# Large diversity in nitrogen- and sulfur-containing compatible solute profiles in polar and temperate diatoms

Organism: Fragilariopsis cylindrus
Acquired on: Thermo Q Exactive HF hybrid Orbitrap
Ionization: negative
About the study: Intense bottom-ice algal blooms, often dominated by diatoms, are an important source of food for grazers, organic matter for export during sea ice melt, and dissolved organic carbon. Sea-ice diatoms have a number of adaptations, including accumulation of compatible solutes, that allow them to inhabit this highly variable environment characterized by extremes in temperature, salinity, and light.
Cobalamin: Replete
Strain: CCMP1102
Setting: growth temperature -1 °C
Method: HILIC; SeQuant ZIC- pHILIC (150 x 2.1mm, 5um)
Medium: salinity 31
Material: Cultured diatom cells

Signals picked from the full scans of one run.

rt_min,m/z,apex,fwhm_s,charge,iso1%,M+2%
12.53,75.993,1.8e5,50,-,-,-
12.54,180.957,1.8e5,46,-,-,-
12.56,89.023,2.0e5,16,-,-,-
12.56,261.073,1.4e5,6,-,-,-
12.58,503.162,4.0e5,29,-,-,-
12.59,60.869,5.3e5,43,-,-,-
12.59,61.115,5.3e5,80,-,-,-
12.59,202.119,5.2e5,11,-,-,-
12.59,60.979,2.4e5,23,-,-,-
12.59,252.102,2.0e5,9,-,-,-
12.59,114.935,1.9e5,62,-,-,-
12.59,113.023,1.0e5,11,-,-,-
12.61,60.973,2.0e5,24,-,-,-
12.61,140.965,1.9e5,66,-,-,-
12.62,283.637,9.7e4,7,-,-,-
12.64,82.040,7.1e5,4,-,-,-
12.64,131.035,6.6e5,4,-,-,-
12.64,82.029,6.5e5,5,-,-,-
12.64,148.051,6.2e5,5,-,-,-
12.64,118.040,5.5e5,5,-,-,-
12.64,163.062,5.4e5,6,-,-,-
12.64,122.035,5.2e5,6,-,-,-
12.64,171.067,5.1e5,4,-,-,-
12.64,95.024,4.5e5,6,-,-,-
12.64,175.062,3.7e5,5,-,-,-
12.64,84.008,2.0e5,31,-,-,-
12.64,76.990,1.7e5,82,-,-,-
12.64,137.035,1.4e5,9,-,-,-
12.64,600.303,1.2e5,8,-,-,-
12.67,352.146,6.9e5,10,-,-,-
12.67,61.017,6.2e5,8,-,-,-
12.67,375.119,2.1e5,9,-,-,-
12.67,115.075,1.2e5,40,-,-,-
12.67,100.039,1.2e5,18,-,-,-
12.67,87.044,1.0e5,8,-,-,-
12.67,91.021,9.1e4,8,-,-,-
12.67,415.112,8.7e4,10,-,-,-
12.69,375.131,2.6e5,10,-,-,-
12.69,157.011,1.3e5,7,-,-,-
12.70,280.109,1.9e5,11,-,-,-
